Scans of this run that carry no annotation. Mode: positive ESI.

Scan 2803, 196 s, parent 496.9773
(79.9308) 154
(104.1111) 154
(180.9849) 154
(182.0035) 77
(183.9501) 77
(184.0798) 154
(189.0379) 77
(190.2126) 77
(192.0486) 77
(194.2107) 77
(213.0858) 77
(216.0461) 77
(221.1513) 77
(222.1682) 77
(223.9733) 77
(226.1237) 77
(229.0389) 77
(256.9686) 999
(338.9758) 562
(414.9727) 466
(446.7974) 154
(468.8769) 154

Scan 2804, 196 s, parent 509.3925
(135.0872) 146
(136.0658) 146
(136.9590) 146
(141.1350) 146
(145.9046) 146
(162.8679) 146
(169.9652) 146
(171.8705) 146
(178.8360) 146
(179.0653) 146
(179.9032) 146
(184.0798) 999
(197.0787) 291
(199.8842) 146
(201.1061) 146
(220.8922) 146
(223.1013) 146
(223.2588) 146
(229.0963) 146
(236.1373) 146
(291.0421) 146
(325.8015) 291

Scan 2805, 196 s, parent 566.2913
(112.9629) 500
(132.0257) 500
(142.0380) 500
(152.8034) 500
(176.0485) 500
(183.1143) 500
(188.0826) 500
(196.8676) 500
(197.9794) 500
(212.2640) 500
(218.2620) 500
(221.1346) 500
(234.8907) 500
(235.1127) 500
(239.1227) 500
(273.8635) 500
(282.8931) 500
(283.7092) 500
(295.3254) 500
(296.3237) 500
(317.8975) 500
(330.1895) 999

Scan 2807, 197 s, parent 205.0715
(45.9749) 150
(51.9248) 150
(56.0357) 150
(58.9941) 150
(68.0476) 150
(74.0969) 150
(78.9549) 300
(85.0148) 999
(86.9933) 150
(88.0213) 300
(91.9324) 150
(102.0421) 300
(104.0508) 150
(105.0538) 150
(116.0244) 150
(131.0714) 150
(131.9675) 150
(150.9535) 150
(159.0610) 300
(159.9076) 150
(161.1433) 150
(162.1314) 150

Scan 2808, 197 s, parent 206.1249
(50.0334) 81
(56.9016) 81
(59.0600) 81
(69.9668) 81
(80.0363) 163
(82.9990) 999
(85.0148) 81
(86.0234) 81
(100.0221) 81
(101.0155) 81
(102.0592) 81
(105.9575) 163
(111.0071) 407
(120.1476) 81
(124.0281) 407
(132.0498) 81
(133.9672) 163
(134.1007) 163
(139.8406) 81
(146.0827) 81
(147.0577) 81
(161.0720) 163

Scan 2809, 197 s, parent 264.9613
(82.0288) 189
(112.0430) 65
(136.0656) 999
(148.0649) 68
(177.0679) 38
(178.0792) 110
(217.0882) 41
(223.9857) 21
(229.0897) 35
(230.0735) 20

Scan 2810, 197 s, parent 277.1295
(56.0535) 69
(76.0390) 207
(80.9467) 69
(82.0301) 138
(84.0509) 207
(85.0304) 69
(88.0015) 207
(88.8725) 69
(98.9777) 276
(100.9759) 69
(107.0525) 69
(108.0465) 69
(110.0718) 69
(112.0460) 69
(120.0860) 560
(136.0640) 999
(148.0683) 138
(153.0222) 138
(157.0468) 276
(186.0967) 138
(214.1167) 138
(217.0882) 138

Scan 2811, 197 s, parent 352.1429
(84.0496) 500
(101.0635) 999
(120.0829) 999
(128.1690) 500
(131.1068) 500
(133.9965) 500
(137.9854) 500
(140.0700) 500
(147.0321) 500
(157.0504) 999
(169.0813) 500
(174.0309) 999
(188.0574) 500
(192.0426) 500
(204.0302) 500
(214.0961) 500
(222.0318) 500
(225.8679) 500
(230.0181) 500
(231.8719) 500
(246.0192) 500
(352.1418) 999

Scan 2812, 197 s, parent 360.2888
(42.0324) 69
(57.0353) 69
(60.0818) 139
(67.0554) 69
(74.8914) 69
(80.9125) 69
(85.0304) 999
(86.8622) 69
(87.9910) 69
(97.1033) 69
(102.8843) 69
(112.9478) 69
(149.0533) 69
(150.9829) 69
(157.0556) 139
(163.1512) 139
(165.1878) 69
(214.9648) 139
(258.9818) 139
(316.1256) 139
(352.2446) 139
(360.2900) 346

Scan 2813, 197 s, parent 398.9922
(42.9891) 110
(70.0821) 110
(83.0566) 110
(85.0252) 220
(98.9777) 110
(101.0465) 110
(129.0567) 110
(133.9249) 110
(169.0429) 110
(172.9536) 110
(173.9642) 110
(180.9809) 110
(181.9843) 110
(184.0929) 110
(188.8271) 110
(196.2192) 110
(216.1388) 110
(220.1428) 110
(256.9728) 999
(338.9754) 220
(340.9318) 220
(341.9316) 330

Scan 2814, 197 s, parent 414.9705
(47.0580) 52
(72.0797) 52
(84.9721) 52
(91.0626) 52
(98.9763) 104
(107.9749) 52
(118.8479) 52
(119.0886) 367
(122.0856) 52
(135.0920) 52
(136.0591) 52
(154.9353) 52
(198.9453) 52
(249.1727) 52
(255.7959) 52
(256.1872) 52
(256.9751) 999
(266.1183) 52
(274.2727) 104
(274.9807) 52
(283.1387) 52
(288.7949) 52

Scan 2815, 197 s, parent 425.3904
(59.0470) 500
(82.8736) 500
(119.0871) 500
(124.0907) 999
(129.0695) 500
(144.0887) 500
(157.1367) 500
(161.1308) 500
(185.0935) 500
(211.1493) 500
(238.0739) 500
(255.3174) 500
(256.9751) 500
(260.8873) 999
(274.7174) 500
(283.9694) 500
(290.7206) 500
(301.2792) 500
(305.0303) 500
(312.9154) 500
(323.2341) 500
(408.3570) 999

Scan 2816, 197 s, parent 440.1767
(50.9592) 139
(57.9496) 139
(67.9572) 139
(87.0470) 139
(90.9419) 139
(98.9777) 139
(109.0083) 139
(115.1194) 139
(124.1658) 139
(130.1527) 139
(138.0548) 139
(144.0684) 139
(146.8669) 139
(148.8766) 139
(173.0053) 139
(186.0373) 139
(202.1396) 139
(202.8375) 139
(206.7997) 139
(209.0125) 139
(256.9796) 999
(296.9552) 417

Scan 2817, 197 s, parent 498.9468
(81.9499) 999
(92.0968) 999
(120.9423) 999
(136.1722) 999
(137.8402) 999
(142.0295) 999
(167.9921) 999
(174.9926) 999
(213.2539) 999
(216.0335) 999
(232.2551) 999
(239.0963) 999
(298.1649) 999
(302.7764) 999
(304.2258) 999
(314.8326) 999
(321.0824) 999
(333.7098) 999
(338.9289) 999
(372.9611) 999
(394.9395) 999
(416.9845) 999

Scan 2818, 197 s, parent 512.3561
(40.0403) 250
(70.0491) 250
(101.0663) 250
(104.1124) 500
(108.9834) 250
(128.9386) 250
(133.0887) 250
(158.1018) 250
(166.0668) 250
(184.0796) 749
(218.0978) 250
(252.8867) 250
(255.0884) 250
(285.0100) 250
(300.8695) 250
(318.2581) 250
(323.8155) 250
(327.1953) 250
(350.0246) 250
(361.9083) 250
(393.1875) 250
(512.3495) 999

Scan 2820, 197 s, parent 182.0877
(45.0345) 29
(54.9875) 145
(55.9936) 29
(56.9695) 29
(71.9545) 58
(81.0478) 29
(82.8889) 29
(83.0003) 183
(91.0546) 29
(97.0507) 29
(98.9777) 999
(99.9842) 433
(101.0070) 29
(110.0128) 29
(111.0071) 58
(111.9508) 29
(116.9785) 29
(119.0594) 29
(120.0259) 25
(122.9583) 29
(124.1095) 29
(137.0576) 145

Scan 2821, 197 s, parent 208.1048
(49.9311) 129
(59.0524) 129
(71.9533) 129
(81.0466) 129
(84.9980) 515
(91.0572) 257
(98.9763) 515
(99.9828) 129
(102.0989) 257
(106.9652) 129
(111.0071) 129
(113.0046) 386
(120.0552) 129
(123.0752) 129
(124.0828) 129
(125.0270) 129
(126.0253) 257
(136.0738) 129
(165.1209) 257
(178.1261) 386
(192.1439) 644
(193.1524) 999

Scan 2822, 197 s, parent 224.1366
(47.9579) 333
(84.0033) 666
(96.0661) 333
(98.9763) 666
(99.9842) 333
(100.9816) 666
(110.9893) 333
(126.0790) 333
(134.0567) 333
(136.0673) 333
(141.0481) 333
(141.9843) 333
(148.1162) 666
(163.1045) 333
(167.2151) 333
(176.1080) 333
(178.1279) 666
(184.8851) 333
(190.0845) 333
(192.1439) 333
(206.1192) 666
(208.1803) 999

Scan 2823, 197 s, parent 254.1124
(45.0335) 49
(88.0754) 33
(91.0559) 379
(119.0518) 250
(121.0706) 33
(123.0471) 146
(136.0804) 999
(147.0526) 49
(165.0595) 133
(182.0886) 33
(208.1073) 33

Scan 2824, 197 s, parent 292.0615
(45.0335) 250
(56.9674) 250
(70.0680) 500
(91.0519) 250
(91.9903) 250
(98.9749) 500
(119.0533) 250
(136.0787) 999
(152.8502) 250
(165.0595) 250
(168.0667) 500
(168.8383) 250
(171.9975) 250
(174.0346) 250
(182.0811) 250
(194.8848) 214
(196.0303) 214
(196.2054) 214
(196.8418) 214
(196.9897) 250
(204.0442) 250
(275.1928) 250

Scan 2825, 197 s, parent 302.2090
(41.0065) 136
(43.0545) 136
(44.0506) 271
(57.0724) 136
(59.0675) 271
(71.0880) 271
(72.0809) 136
(83.0951) 136
(84.0844) 136
(85.0343) 136
(86.0977) 679
(98.9805) 407
(99.0826) 271
(101.0140) 136
(103.0212) 136
(107.9705) 136
(110.0010) 136
(112.9359) 136
(136.0656) 271
(162.0813) 407
(202.1136) 999
(260.9668) 271

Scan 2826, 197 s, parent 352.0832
(49.9579) 500
(82.9478) 500
(98.9805) 500
(148.8852) 500
(169.0776) 999
(170.2107) 500
(174.0346) 999
(203.0417) 500
(218.9475) 428
(221.1260) 428
(222.2224) 428
(227.8958) 428
(230.0586) 500
(230.7989) 428
(233.2392) 428
(234.2620) 428
(268.0798) 500
(278.1124) 500
(279.1070) 500
(282.1346) 500
(308.7726) 500
(318.6644) 500

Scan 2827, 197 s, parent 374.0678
(46.0636) 250
(75.0022) 250
(79.0886) 250
(98.9735) 250
(100.9929) 250
(107.0452) 250
(116.0547) 250
(136.0689) 500
(162.9197) 250
(165.1029) 250
(174.0291) 999
(174.1830) 250
(174.9963) 250
(185.9165) 250
(192.0484) 500
(204.0543) 250
(214.9586) 500
(220.0364) 250
(230.0565) 999
(248.0758) 749
(252.0181) 250
(292.0665) 500

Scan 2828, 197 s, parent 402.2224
(60.0807) 33
(69.0681) 33
(73.8878) 33
(86.0990) 999
(112.1055) 33
(115.0410) 33
(116.0743) 164
(117.1397) 33
(129.0631) 65
(136.0689) 65
(146.0709) 65
(167.8172) 33
(174.0587) 65
(178.0717) 33
(197.1377) 33
(229.1642) 65
(232.9474) 28
(246.0391) 33
(253.9449) 33
(273.0011) 33
(339.3171) 33
(362.8500) 33

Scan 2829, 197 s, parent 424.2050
(70.0656) 173
(86.1029) 173
(116.0759) 173
(132.0272) 173
(133.0935) 173
(156.1622) 173
(167.8973) 173
(188.0188) 173
(211.2310) 173
(214.0571) 173
(214.9442) 173
(241.0016) 347
(281.1346) 347
(291.9488) 347
(308.9702) 173
(309.1308) 173
(311.0611) 173
(321.1479) 173
(327.1521) 520
(338.8952) 173
(356.2891) 173
(424.2014) 999

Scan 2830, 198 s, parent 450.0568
(59.0621) 999
(98.9875) 500
(151.0278) 500
(183.0552) 500
(186.1772) 500
(204.2410) 500
(208.9536) 500
(217.7970) 500
(231.7478) 500
(251.0107) 500
(259.1582) 500
(295.3686) 500
(298.8035) 500
(318.0225) 500
(337.0118) 500
(343.1072) 500
(349.0183) 500
(362.0367) 500
(372.8525) 500
(378.6989) 500
(378.9232) 500
(387.9771) 500

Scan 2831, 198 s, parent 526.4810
(119.0349) 500
(160.9436) 500
(161.7951) 500
(171.9348) 999
(209.7955) 500
(286.1428) 500
(295.1875) 500
(353.3348) 428
(355.1599) 428
(356.8942) 428
(364.9116) 428
(366.7233) 428
(370.7037) 500
(377.0570) 500
(384.9821) 500
(414.7777) 500
(418.1792) 500
(420.1876) 500
(448.8163) 500
(452.6742) 500
(464.1896) 500
(466.8367) 500

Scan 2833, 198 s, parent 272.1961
(43.0324) 250
(47.0638) 250
(54.9459) 250
(75.0265) 500
(79.8981) 250
(83.0644) 250
(85.0317) 999
(98.1295) 250
(111.0871) 250
(119.0396) 250
(127.0609) 250
(136.0690) 500
(154.9423) 250
(158.0718) 250
(170.8641) 250
(178.9919) 500
(240.9079) 749
(241.1173) 500
(241.7353) 749
(242.0391) 500
(243.9538) 500
(244.2590) 500

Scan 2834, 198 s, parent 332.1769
(58.9779) 250
(65.0044) 250
(67.0531) 250
(85.0343) 250
(86.1003) 749
(87.0602) 500
(97.0134) 749
(98.9792) 500
(105.0366) 250
(109.1023) 250
(113.0435) 250
(116.0199) 250
(119.0902) 500
(137.0955) 749
(154.1334) 500
(169.0685) 500
(171.1471) 500
(173.1367) 749
(195.0948) 500
(212.1185) 999
(232.9346) 500
(298.1189) 749

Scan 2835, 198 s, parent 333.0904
(59.0600) 999
(60.0426) 333
(84.9669) 333
(86.0964) 333
(87.0982) 333
(97.0134) 999
(98.9764) 333
(100.0306) 333
(107.0831) 333
(109.8522) 333
(119.0902) 666
(123.0581) 666
(127.1369) 333
(132.9380) 333
(133.1033) 333
(153.0640) 333
(155.1278) 333
(158.0117) 333
(169.9963) 333
(174.0291) 999
(195.0890) 666
(212.0755) 666

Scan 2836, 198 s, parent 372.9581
(43.0333) 133
(54.9615) 133
(55.9789) 133
(76.9745) 133
(81.8800) 133
(123.0627) 133
(129.0360) 133
(131.0618) 133
(136.0624) 266
(146.9572) 133
(170.0238) 133
(172.9536) 133
(180.9791) 133
(192.8088) 133
(194.2360) 133
(196.9385) 133
(214.9607) 533
(228.9133) 133
(229.0707) 133
(256.9752) 999
(312.9279) 266
(331.9511) 266

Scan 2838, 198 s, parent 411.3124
(52.9067) 500
(111.0782) 500
(139.1816) 500
(198.0781) 500
(235.2073) 500
(243.1029) 999
(249.8032) 500
(268.9296) 500
(269.9008) 500
(270.2888) 999
(274.2495) 500
(283.2949) 999
(287.8595) 500
(299.2313) 500
(303.9955) 500
(326.9769) 500
(331.7079) 500
(359.1599) 500
(363.1849) 500
(370.1466) 500
(371.2371) 500
(377.1663) 999

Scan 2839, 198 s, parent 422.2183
(89.0581) 333
(114.1324) 333
(121.9956) 333
(168.9717) 666
(177.1353) 333
(179.1141) 999
(186.0393) 333
(214.1250) 333
(215.0700) 666
(223.1411) 666
(225.7497) 333
(228.0253) 333
(257.9854) 333
(267.1419) 333
(269.8430) 333
(298.0316) 333
(300.0779) 333
(317.7069) 333
(328.0858) 333
(339.9880) 666
(347.7252) 333
(360.7891) 333

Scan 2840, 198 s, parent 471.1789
(43.9760) 74
(129.0887) 74
(146.0454) 149
(227.1921) 74
(228.1315) 74
(236.2236) 74
(237.1057) 74
(238.8531) 74
(249.9431) 74
(309.9963) 74
(326.7380) 74
(334.0438) 74
(352.2949) 64
(352.4215) 64
(355.7536) 74
(392.9592) 74
(396.1807) 149
(430.1590) 149
(443.1773) 74
(448.1825) 74
(453.1738) 149
(471.1770) 999

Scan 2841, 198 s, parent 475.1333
(71.0217) 333
(147.9299) 333
(150.0536) 333
(160.8456) 333
(162.9485) 333
(167.0898) 666
(168.0249) 666
(204.9487) 333
(224.1078) 333
(231.0552) 333
(238.8162) 333
(242.8093) 333
(256.9752) 999
(265.1106) 333
(268.8329) 333
(276.0049) 333
(277.3326) 333
(341.0617) 666
(355.0833) 666
(413.0423) 666
(414.9553) 666
(471.1831) 666

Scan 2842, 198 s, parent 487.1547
(91.1176) 999
(149.9589) 999
(160.0090) 999
(216.8295) 999
(237.0191) 999
(246.1582) 999
(258.1322) 999
(265.9625) 999
(266.1138) 999
(269.9677) 999
(276.8694) 999
(290.8549) 999
(308.3407) 999
(320.9390) 999
(360.7384) 999
(370.9772) 999
(389.3597) 999
(409.3632) 999
(422.9232) 999
(448.9772) 999
(463.5420) 999
(479.3203) 999

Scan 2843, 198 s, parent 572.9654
(59.0643) 251
(136.0657) 126
(142.9321) 126
(145.8112) 126
(152.1352) 126
(156.8567) 126
(165.8966) 126
(203.0838) 126
(219.0266) 126
(235.9623) 126
(241.9079) 126
(256.9774) 251
(262.2443) 251
(265.1175) 251
(297.6992) 126
(393.0400) 251
(414.9725) 999
(453.0572) 251
(470.9268) 251
(483.0443) 502
(497.0156) 251
(513.0688) 377

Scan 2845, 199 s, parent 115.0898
(43.0564) 37
(46.0169) 37
(47.0734) 37
(53.9452) 37
(56.0420) 37
(56.9706) 43
(59.9185) 37
(61.9800) 37
(63.9594) 37
(65.0396) 37
(66.0922) 37
(68.0453) 43
(69.0599) 37
(70.0668) 999
(71.0679) 37
(71.8770) 37
(72.0821) 43
(73.0410) 37
(73.9470) 37
(74.9158) 37
(90.0796) 43
(93.9130) 43

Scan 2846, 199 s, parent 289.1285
(46.0664) 333
(48.9931) 333
(58.0598) 333
(58.9941) 333
(70.0692) 999
(72.0893) 333
(84.0381) 333
(98.9750) 333
(109.9937) 666
(136.0673) 333
(146.9299) 333
(153.1040) 333
(156.1394) 333
(158.9122) 333
(160.0445) 333
(171.9257) 333
(178.1074) 333
(183.9462) 333
(186.8990) 333
(193.8993) 333
(212.9195) 333
(215.8415) 333

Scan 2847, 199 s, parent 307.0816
(56.0294) 250
(59.0751) 250
(96.0124) 250
(107.0903) 250
(140.0019) 250
(142.1804) 250
(154.1823) 250
(156.0692) 250
(158.0294) 250
(159.0043) 250
(161.0043) 250
(174.9908) 250
(175.8657) 250
(184.0015) 250
(225.0218) 999
(243.0393) 500
(256.9729) 250
(264.1367) 250
(284.7586) 250
(292.8213) 250
(293.2759) 250
(294.8014) 250

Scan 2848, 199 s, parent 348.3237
(49.9519) 500
(69.1032) 500
(72.1024) 500
(95.0893) 999
(98.9890) 999
(100.9816) 500
(101.9343) 500
(123.1220) 500
(127.8971) 500
(136.0690) 500
(170.9982) 500
(173.8604) 500
(176.9801) 500
(188.0189) 500
(197.1535) 500
(198.2403) 500
(203.9660) 500
(215.0555) 500
(225.0134) 500
(228.0338) 500
(259.1085) 500
(276.9536) 500

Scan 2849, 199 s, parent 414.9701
(44.9148) 56
(50.9803) 56
(70.0645) 56
(71.9450) 56
(85.0110) 56
(90.9138) 56
(95.9312) 56
(98.9778) 169
(116.0486) 56
(119.0902) 225
(121.8342) 56
(122.0763) 169
(133.8307) 56
(135.0806) 56
(136.0640) 56
(256.9752) 999
(265.1220) 112
(283.1365) 225
(286.0431) 169
(312.9329) 112
(325.0661) 693
(385.0760) 112

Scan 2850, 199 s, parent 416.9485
(71.0869) 500
(74.0946) 500
(83.9247) 500
(111.0738) 500
(150.0639) 500
(160.8795) 500
(167.0862) 999
(180.7958) 999
(214.9628) 999
(215.1194) 500
(241.8205) 500
(249.2681) 500
(254.9359) 500
(256.9796) 999
(258.9864) 500
(267.1189) 500
(277.0378) 500
(283.1388) 500
(284.1282) 500
(285.1738) 500
(287.2995) 500
(325.0610) 999

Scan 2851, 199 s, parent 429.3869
(114.9280) 250
(115.9260) 250
(116.0744) 250
(120.8666) 250
(129.9011) 250
(132.1290) 250
(133.8974) 250
(136.0673) 250
(146.8465) 250
(152.9388) 250
(154.0985) 250
(156.1359) 250
(159.9325) 250
(161.1969) 250
(176.1211) 250
(209.8913) 500
(276.8577) 500
(335.7489) 500
(341.0305) 500
(370.3170) 500
(393.4357) 500
(429.3841) 999

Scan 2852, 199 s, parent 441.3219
(72.0845) 666
(91.0331) 666
(116.0744) 666
(143.9926) 333
(148.9933) 333
(150.1397) 333
(154.9318) 333
(169.1709) 333
(179.0690) 333
(182.8538) 333
(193.1622) 333
(204.9668) 333
(211.1535) 666
(213.1698) 999
(213.8557) 333
(216.9392) 333
(220.0094) 333
(224.0026) 333
(226.8850) 333
(228.0657) 333
(256.9774) 666
(402.0063) 666

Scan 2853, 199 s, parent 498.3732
(104.1168) 666
(117.9488) 666
(130.9653) 666
(135.0577) 333
(135.9772) 333
(138.0251) 333
(147.8103) 333
(150.8880) 333
(156.0306) 666
(156.1359) 333
(172.0547) 666
(173.0424) 666
(179.8239) 333
(184.0778) 999
(187.0605) 333
(187.8455) 333
(202.0677) 666
(230.7861) 666
(241.1479) 333
(407.9200) 666
(412.9423) 666
(498.3795) 666

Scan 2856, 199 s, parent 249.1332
(54.9886) 250
(56.0504) 250
(59.0503) 250
(74.9304) 250
(84.9566) 250
(98.9806) 999
(100.0193) 250
(111.1197) 250
(116.9922) 250
(140.0269) 250
(144.0988) 250
(154.9388) 250
(155.9218) 214
(158.9051) 250
(159.1462) 214
(159.8117) 214
(160.0908) 214
(161.0685) 214
(202.8076) 250
(205.1680) 250
(229.1707) 250
(231.1279) 250

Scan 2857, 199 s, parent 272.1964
(57.0714) 61
(60.0818) 183
(65.0396) 61
(72.0821) 61
(74.1067) 61
(75.0265) 122
(83.0938) 61
(85.0317) 999
(87.8658) 61
(98.9764) 122
(110.0630) 61
(111.0871) 61
(112.9598) 61
(120.1323) 61
(129.0935) 61
(136.0706) 122
(136.9458) 61
(142.1619) 61
(144.1022) 122
(154.9388) 61
(165.9980) 61
(196.0225) 122

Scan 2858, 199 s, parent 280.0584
(42.0315) 65
(51.9653) 65
(53.9947) 65
(57.0703) 262
(58.0759) 131
(61.0354) 65
(79.0524) 65
(84.0832) 131
(85.0356) 65
(92.0942) 65
(97.9931) 131
(98.9778) 65
(111.0560) 65
(114.9717) 65
(121.0335) 65
(122.0452) 65
(149.0259) 999
(150.0295) 884
(201.0561) 262
(202.0557) 262
(234.1997) 131
(262.1897) 262

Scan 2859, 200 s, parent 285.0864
(98.9764) 189
(100.1318) 95
(107.0787) 95
(109.0920) 95
(110.0276) 95
(114.9581) 95
(126.9722) 189
(129.1190) 95
(133.1212) 95
(136.0640) 999
(137.0675) 630
(137.9426) 95
(149.0259) 189
(150.0329) 189
(157.0029) 95
(158.9601) 95
(170.0586) 95
(239.0834) 283
(252.2681) 189
(253.0947) 189
(263.0825) 189
(268.1098) 283

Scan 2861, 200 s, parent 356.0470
(60.0447) 124
(98.9764) 152
(102.0578) 74
(103.0583) 49
(113.1167) 25
(120.0845) 999
(130.0549) 49
(136.0657) 74
(144.0853) 49
(149.0585) 49
(166.0922) 124
(189.1073) 49
(214.9731) 49
(255.1064) 49
(256.9752) 514
(274.9855) 99
(287.9096) 74
(314.9624) 49
(338.0370) 49
(342.9304) 74
(343.9253) 49
(356.0426) 49

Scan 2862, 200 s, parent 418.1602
(46.0655) 105
(107.0540) 999
(120.0845) 320
(124.0954) 52
(130.0581) 52
(136.0198) 52
(137.0659) 52
(140.0734) 105
(141.0548) 52
(145.0756) 52
(147.1140) 52
(150.0605) 395
(151.0641) 105
(152.0797) 52
(166.0940) 262
(214.9978) 105
(256.9752) 210
(261.0577) 157
(289.0243) 105
(325.0560) 157
(377.0599) 105
(388.0547) 105

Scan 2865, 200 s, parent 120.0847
(42.0352) 172
(43.0204) 172
(51.0244) 172
(52.0190) 86
(53.0417) 86
(56.0504) 86
(58.0684) 172
(59.0784) 86
(60.0556) 86
(65.0441) 172
(71.9235) 86
(74.0631) 86
(77.0411) 843
(79.0349) 86
(80.0376) 86
(91.0546) 345
(92.0537) 86
(93.0542) 86
(102.0919) 259
(103.0583) 999
(105.0466) 86
(118.0679) 259

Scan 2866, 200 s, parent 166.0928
(40.0145) 59
(45.0336) 59
(67.0289) 59
(69.0307) 59
(77.0436) 118
(79.0574) 118
(81.0403) 59
(83.0016) 295
(84.0007) 743
(91.0573) 118
(93.0746) 118
(101.0099) 118
(102.0152) 177
(103.0540) 563
(105.0423) 59
(107.0540) 59
(109.0568) 59
(110.0645) 59
(111.0071) 326
(112.0059) 549
(120.0814) 999
(125.0302) 118

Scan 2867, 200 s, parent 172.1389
(43.0186) 428
(46.0140) 428
(47.9929) 428
(58.0695) 500
(59.0492) 500
(60.0796) 999
(67.0554) 999
(70.0668) 999
(81.0441) 500
(83.9994) 500
(91.0532) 500
(102.0564) 500
(108.1064) 500
(112.0059) 500
(114.0859) 500
(118.0725) 500
(120.0707) 500
(126.0964) 500
(128.9371) 500
(145.0807) 999
(148.0598) 999
(155.0683) 999

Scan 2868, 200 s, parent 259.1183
(43.0176) 134
(55.0167) 134
(68.0824) 134
(71.0810) 134
(98.9764) 999
(99.9842) 268
(100.9774) 134
(112.1353) 134
(116.9558) 134
(120.0876) 134
(135.1149) 134
(138.9049) 134
(140.0784) 268
(146.0217) 134
(156.0341) 134
(158.9317) 268
(161.0060) 134
(174.0848) 134
(188.0363) 134
(199.0525) 134
(204.7596) 134
(240.1102) 134

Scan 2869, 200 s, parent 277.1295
(76.0440) 400
(84.0471) 200
(95.0879) 400
(98.9778) 999
(112.0431) 200
(120.0861) 599
(124.0312) 200
(128.0593) 200
(137.0428) 200
(149.0259) 400
(150.8983) 200
(154.1299) 200
(157.0469) 799
(161.1148) 400
(172.0879) 200
(185.0458) 400
(188.0941) 200
(189.1112) 200
(203.1459) 200
(214.0777) 200
(215.9241) 200
(230.0779) 200

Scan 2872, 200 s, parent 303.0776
(60.0458) 174
(62.9854) 33
(81.9945) 33
(86.0977) 33
(87.1021) 33
(102.0535) 131
(103.0540) 66
(112.0416) 33
(116.9406) 33
(120.0830) 999
(130.0501) 33
(131.0473) 33
(155.0176) 33
(162.0778) 33
(166.0904) 99
(172.0492) 33
(172.9555) 33
(176.9315) 33
(188.0382) 33
(200.0471) 66
(201.9619) 33
(230.0587) 66

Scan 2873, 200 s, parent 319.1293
(46.0617) 999
(59.0514) 999
(98.9736) 999
(152.0329) 999
(157.0487) 999
(174.0773) 999
(190.0846) 999
(202.1396) 856
(204.0724) 856
(204.1949) 856
(204.7616) 856
(207.1172) 856
(209.0533) 856
(209.9686) 856
(239.7641) 999
(240.9777) 999
(252.8265) 999
(256.9819) 999
(260.9328) 999
(288.9455) 999
(314.0203) 999
(319.1313) 999

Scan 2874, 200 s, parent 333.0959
(59.0600) 397
(60.0829) 132
(85.0317) 999
(86.0338) 397
(98.9862) 265
(100.9957) 132
(103.0398) 132
(136.0903) 132
(144.1039) 132
(145.0688) 132
(146.0590) 265
(154.1352) 132
(170.0549) 132
(171.9865) 132
(188.0440) 132
(200.0550) 132
(204.0323) 397
(210.8697) 132
(218.0543) 132
(256.9481) 132
(259.0859) 132
(269.1210) 132

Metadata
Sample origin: Homo sapiens
Mass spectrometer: ABI Sciex 6600 TripleTOF
Sample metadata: material: breast cancer cells; strain: MCF-7; genotype: YEATS6 knockdown; sample source: MCF-7 cell
Title: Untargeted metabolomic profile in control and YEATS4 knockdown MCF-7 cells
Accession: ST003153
